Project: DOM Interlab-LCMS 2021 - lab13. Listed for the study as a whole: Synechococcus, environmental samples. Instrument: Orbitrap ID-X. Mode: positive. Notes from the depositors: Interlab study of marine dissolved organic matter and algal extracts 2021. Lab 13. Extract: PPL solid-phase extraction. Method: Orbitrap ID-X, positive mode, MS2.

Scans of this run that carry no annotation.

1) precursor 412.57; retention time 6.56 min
-----
173.54: 34
317.42: 42
317.45: 35
331.48: 41
335.44: 40
349.47: 53
359.47: 35
359.50: 46
363.47: 34
377.50: 70
377.53: 100
380.51: 41
395.53: 83
395.56: 73
412.57: 52
412.60: 35
-----

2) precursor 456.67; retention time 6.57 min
-----
127.16: 14
221.17: 13
223.17: 23
301.41: 22
315.43: 29
343.46: 28
361.49: 30
375.52: 48
389.47: 12
389.51: 33
393.54: 34
403.54: 42
403.57: 47
407.54: 34
421.57: 100
421.60: 51
422.57: 35
439.43: 13
439.60: 50
440.60: 26
456.64: 33
456.67: 12
456.69: 18
456.73: 16
-----

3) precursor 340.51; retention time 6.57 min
-----
74.10: 10
80.13: 14
95.18: 26
119.20: 11
133.23: 13
161.26: 14
166.25: 11
175.29: 30
202.32: 18
203.31: 27
207.34: 15
234.38: 15
262.40: 14
280.43: 11
294.46: 67
308.45: 9
340.51: 100
-----

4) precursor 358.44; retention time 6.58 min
-----
146.22: 27
158.23: 100
159.24: 29
201.17: 5
218.31: 13
225.21: 11
231.21: 18
239.23: 19
263.35: 11
267.25: 11
277.38: 10
277.42: 9
295.41: 14
299.31: 41
300.31: 5
305.44: 14
309.40: 10
323.43: 23
323.47: 22
341.46: 17
341.50: 15
358.44: 16
358.56: 47
358.59: 25
-----

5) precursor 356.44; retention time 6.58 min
-----
158.23: 100
159.24: 28
199.17: 5
218.31: 14
223.20: 4
229.21: 18
237.23: 22
247.34: 18
261.37: 14
265.25: 14
275.40: 14
279.40: 11
293.43: 16
297.31: 38
298.31: 7
303.42: 14
307.42: 11
321.45: 39
321.49: 10
324.47: 10
339.48: 37
356.44: 20
356.52: 13
356.58: 23
-----

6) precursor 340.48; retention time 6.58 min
-----
74.10: 9
80.13: 12
95.18: 24
119.20: 10
133.23: 13
161.26: 12
175.29: 27
202.32: 17
203.31: 26
207.34: 15
234.38: 12
262.40: 14
280.43: 10
294.46: 62
308.45: 11
340.51: 100
340.59: 11
-----

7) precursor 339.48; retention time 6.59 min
-----
74.10: 14
95.18: 33
119.20: 16
133.23: 18
161.26: 20
175.29: 47
202.32: 25
203.31: 37
205.33: 15
207.34: 21
234.38: 20
261.37: 17
262.40: 25
290.39: 15
294.46: 100
308.42: 19
322.45: 19
-----

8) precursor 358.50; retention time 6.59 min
-----
146.22: 47
158.23: 100
159.24: 31
218.31: 16
225.21: 22
231.21: 17
239.23: 26
263.35: 19
263.39: 13
267.25: 13
277.38: 13
295.41: 19
299.31: 48
299.32: 11
300.31: 9
305.44: 15
309.40: 15
323.43: 26
323.47: 26
341.46: 20
341.50: 17
358.44: 13
358.56: 52
358.59: 51
-----

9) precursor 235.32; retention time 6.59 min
-----
101.16: 1
173.54: 1
175.25: 1
203.23: 1
206.29: 17
207.30: 21
235.32: 100
235.37: 1
-----

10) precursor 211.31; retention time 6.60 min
-----
55.07: 17
83.13: 15
91.14: 9
95.14: 17
105.17: 11
109.17: 10
111.15: 22
119.20: 18
123.20: 14
137.23: 10
147.23: 40
151.23: 29
165.25: 100
169.25: 9
183.28: 12
193.28: 52
211.31: 19
-----

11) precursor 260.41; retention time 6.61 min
-----
111.15: 6
119.20: 6
137.23: 5
147.23: 19
151.23: 12
165.25: 60
168.24: 4
169.25: 9
175.25: 9
183.28: 23
193.28: 45
211.31: 100
243.36: 4
260.39: 5
260.42: 5
260.46: 9
-----

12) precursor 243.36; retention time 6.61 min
-----
55.07: 6
95.14: 10
105.17: 10
109.17: 8
111.15: 12
115.15: 4
119.20: 15
123.17: 4
123.20: 18
137.23: 10
147.23: 41
151.23: 31
165.25: 100
169.25: 26
175.25: 12
183.28: 25
193.28: 57
211.31: 54
243.33: 6
-----

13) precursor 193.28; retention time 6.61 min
-----
55.07: 13
59.11: 16
69.10: 3
83.13: 14
91.14: 17
95.00: 3
95.14: 21
97.12: 3
101.13: 3
105.17: 28
108.07: 11
109.17: 14
109.90: 2
119.20: 30
123.20: 13
128.15: 3
129.15: 3
133.20: 17
133.23: 22
147.23: 39
165.09: 3
165.25: 64
175.25: 16
175.98: 3
181.21: 3
193.24: 4
193.28: 100
193.31: 17
193.35: 20
-----

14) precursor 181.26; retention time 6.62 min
-----
55.07: 37
57.02: 11
57.99: 8
67.12: 49
69.10: 6
79.13: 45
91.14: 32
93.16: 77
97.12: 4
99.06: 5
99.08: 4
100.00: 4
107.19: 31
111.15: 32
111.19: 34
117.09: 22
117.19: 21
121.18: 34
121.22: 32
123.17: 7
123.20: 30
135.21: 99
139.21: 58
140.13: 9
153.24: 100
163.24: 88
181.23: 7
181.27: 83
-----

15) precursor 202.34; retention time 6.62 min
-----
57.09: 46
79.13: 8
93.16: 19
95.14: 9
105.17: 15
107.19: 41
111.19: 4
121.22: 20
131.22: 9
139.25: 4
149.24: 85
167.27: 100
170.29: 3
185.30: 58
202.29: 6
-----

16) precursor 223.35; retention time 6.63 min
-----
55.07: 6
69.10: 6
81.11: 17
93.16: 23
95.14: 54
95.18: 19
109.17: 74
114.08: 42
123.20: 37
132.11: 8
135.18: 7
135.21: 30
137.23: 19
142.10: 26
149.24: 24
151.22: 54
160.13: 12
163.24: 34
163.27: 46
165.25: 100
177.27: 21
205.33: 44
223.32: 24
223.35: 44
-----

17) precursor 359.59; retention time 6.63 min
-----
69.10: 3
107.19: 16
122.22: 14
133.23: 17
135.21: 18
149.24: 19
161.26: 20
164.27: 18
176.28: 10
196.33: 8
205.34: 50
265.37: 10
297.43: 10
325.45: 17
343.48: 9
359.56: 10
359.59: 100
-----

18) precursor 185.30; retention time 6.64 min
-----
55.07: 4
57.09: 100
79.13: 21
81.15: 6
85.04: 9
91.14: 6
93.16: 35
95.14: 16
105.17: 20
107.19: 52
111.19: 10
121.22: 25
131.22: 8
139.21: 7
139.25: 6
149.24: 66
167.27: 48
185.30: 6
-----

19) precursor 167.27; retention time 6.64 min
-----
57.09: 12
79.13: 10
85.04: 9
91.14: 3
93.16: 10
95.14: 9
105.17: 6
107.16: 100
107.19: 18
109.17: 3
121.22: 7
149.24: 15
167.24: 4
167.27: 9
-----

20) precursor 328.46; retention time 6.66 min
-----
99.08: 15
205.33: 28
233.35: 34
247.38: 36
250.36: 35
251.34: 34
251.38: 41
265.37: 31
265.41: 27
275.40: 37
293.39: 28
293.43: 84
296.41: 67
311.42: 39
311.46: 80
328.52: 56
328.55: 100
-----

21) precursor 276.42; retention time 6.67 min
-----
69.14: 18
107.16: 18
111.15: 5
111.19: 9
116.19: 12
125.22: 8
153.21: 9
153.24: 8
167.24: 100
171.27: 19
172.30: 10
208.32: 14
227.32: 24
241.35: 27
276.45: 14
276.47: 7
-----

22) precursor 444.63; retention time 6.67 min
-----
117.17: 68
202.31: 36
331.45: 36
349.47: 44
359.47: 24
363.50: 37
377.50: 42
381.53: 30
391.53: 45
391.56: 23
395.53: 41
409.56: 100
409.59: 30
410.56: 21
427.58: 54
444.63: 22
444.68: 13
444.71: 15
-----

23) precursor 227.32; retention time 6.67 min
-----
93.16: 4
99.14: 4
107.16: 85
107.19: 4
121.22: 6
123.20: 6
139.21: 4
145.24: 5
149.24: 5
153.21: 38
163.27: 5
167.24: 100
167.27: 4
181.30: 3
191.30: 12
209.32: 7
-----

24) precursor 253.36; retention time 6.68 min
-----
91.14: 5
95.14: 9
105.17: 6
109.17: 6
119.20: 5
137.16: 4
147.23: 8
165.22: 5
175.25: 9
175.29: 5
177.27: 7
179.25: 6
193.28: 26
207.31: 8
211.31: 100
221.30: 10
253.36: 41
-----

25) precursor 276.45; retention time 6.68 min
-----
69.14: 28
107.16: 16
111.15: 7
111.19: 13
116.19: 18
125.22: 12
153.21: 7
153.24: 16
167.24: 100
171.27: 33
172.30: 16
208.32: 21
227.32: 23
241.35: 34
276.45: 21
276.47: 16
-----

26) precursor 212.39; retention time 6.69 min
-----
55.07: 3
67.12: 10
89.04: 10
93.16: 11
107.19: 9
134.23: 10
135.21: 12
138.23: 15
152.26: 34
152.29: 75
153.24: 17
170.32: 100
180.28: 34
181.27: 14
194.31: 12
212.34: 20
212.39: 91
212.41: 9
-----

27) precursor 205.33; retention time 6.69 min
-----
55.07: 10
85.95: 5
91.14: 14
93.16: 21
95.18: 29
105.17: 19
107.19: 17
117.19: 18
119.20: 21
123.20: 45
131.22: 14
145.24: 72
146.84: 5
146.85: 6
146.86: 5
147.23: 22
149.17: 6
159.27: 25
163.27: 63
205.29: 19
205.33: 100
205.36: 19
-----

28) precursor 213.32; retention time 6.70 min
-----
55.07: 8
67.12: 11
69.10: 3
79.13: 13
85.04: 5
93.16: 31
107.19: 16
111.15: 14
111.19: 10
117.19: 11
125.18: 12
135.21: 58
139.21: 16
149.24: 13
153.24: 87
177.27: 10
181.27: 100
195.30: 10
213.32: 10
-----

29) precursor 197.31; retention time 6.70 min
-----
55.07: 5
67.12: 20
71.08: 77
79.13: 30
81.15: 19
91.14: 19
93.16: 73
95.14: 19
95.18: 49
107.19: 72
109.21: 33
114.08: 7
119.20: 23
123.17: 5
123.20: 25
135.25: 100
137.23: 45
155.26: 87
179.28: 30
197.31: 61
-----

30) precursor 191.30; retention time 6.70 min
-----
61.93: 7
69.10: 9
91.14: 40
93.16: 17
105.17: 28
106.07: 55
117.19: 25
121.18: 18
121.22: 19
131.22: 47
135.21: 22
145.24: 44
146.85: 9
149.24: 71
150.10: 16
150.18: 6
163.27: 16
173.27: 40
191.26: 36
191.30: 100
191.31: 32
191.33: 14
-----

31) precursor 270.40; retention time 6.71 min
-----
136.21: 18
152.26: 4
154.24: 10
164.23: 3
180.28: 17
193.28: 3
196.29: 100
210.32: 15
238.34: 11
270.40: 24
270.45: 4
-----

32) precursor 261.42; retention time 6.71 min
-----
160.23: 4
186.28: 12
204.30: 100
232.33: 4
-----

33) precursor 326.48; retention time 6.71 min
-----
59.11: 47
131.20: 30
179.25: 46
196.25: 30
203.31: 34
217.30: 30
245.36: 31
249.36: 41
263.39: 56
277.38: 33
291.41: 71
294.43: 40
309.44: 100
326.48: 64
326.54: 66
326.56: 46
-----

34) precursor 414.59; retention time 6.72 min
-----
259.35: 26
273.38: 29
291.41: 26
301.41: 33
319.40: 12
319.43: 62
333.46: 45
337.46: 34
347.46: 44
351.49: 54
361.49: 45
361.52: 32
365.49: 59
379.51: 100
379.55: 49
397.54: 90
414.59: 46
414.67: 15
414.71: 57
-----

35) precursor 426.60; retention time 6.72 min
-----
83.13: 13
127.16: 43
129.16: 8
153.06: 8
161.19: 7
199.24: 100
205.24: 7
217.27: 56
235.30: 9
241.18: 7
263.31: 19
283.23: 8
303.42: 13
313.42: 14
331.45: 22
343.31: 60
345.48: 18
349.47: 17
359.47: 16
361.34: 35
363.50: 20
373.50: 15
373.53: 13
377.50: 21
391.53: 45
391.56: 27
409.39: 18
409.56: 43
409.59: 14
426.60: 25
426.67: 13
-----

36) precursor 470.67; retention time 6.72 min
-----
357.49: 6
371.52: 4
375.52: 7
385.51: 5
389.55: 7
396.57: 9
403.54: 8
407.57: 6
417.57: 9
421.57: 6
435.56: 6
435.60: 19
435.63: 7
436.60: 5
453.59: 5
453.63: 11
453.66: 2
470.68: 100
-----

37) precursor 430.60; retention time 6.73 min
-----
127.16: 39
199.24: 62
200.24: 15
217.27: 45
265.31: 13
289.39: 26
317.42: 33
335.44: 44
335.48: 26
346.32: 18
347.31: 38
349.47: 29
353.47: 30
363.47: 43
363.50: 27
365.34: 19
367.50: 48
377.50: 31
377.53: 44
381.50: 44
381.53: 25
395.53: 100
395.56: 64
413.39: 14
413.55: 54
430.65: 21
430.69: 38
-----

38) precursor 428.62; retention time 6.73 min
-----
83.13: 17
127.17: 46
129.16: 7
161.19: 8
199.24: 100
217.27: 60
232.26: 6
235.30: 9
243.18: 6
263.31: 13
301.41: 13
315.43: 16
333.46: 20
345.31: 66
347.49: 19
351.49: 15
361.49: 20
363.34: 28
365.49: 13
365.52: 21
375.52: 27
379.51: 23
393.51: 21
393.54: 52
411.39: 20
411.54: 14
411.57: 31
428.62: 14
428.67: 11
-----

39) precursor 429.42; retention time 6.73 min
-----
83.13: 16
85.11: 6
127.17: 43
129.16: 9
138.16: 5
139.16: 7
155.06: 5
161.19: 8
199.24: 100
200.24: 8
205.24: 6
217.27: 56
218.27: 6
229.31: 6
235.30: 8
243.18: 6
245.36: 4
263.31: 16
285.23: 5
289.23: 5
303.26: 5
334.47: 5
345.31: 59
346.32: 8
362.49: 5
363.34: 32
366.52: 4
376.52: 6
394.55: 14
395.53: 6
411.39: 16
412.57: 11
429.42: 18
429.59: 8
429.62: 9
429.65: 17
-----

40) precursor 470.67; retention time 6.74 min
-----
359.47: 30
359.51: 27
377.50: 45
391.53: 33
391.56: 34
395.53: 31
405.52: 46
405.56: 44
409.55: 39
419.55: 30
419.59: 56
423.55: 43
437.58: 88
437.61: 100
455.61: 50
455.64: 44
-----
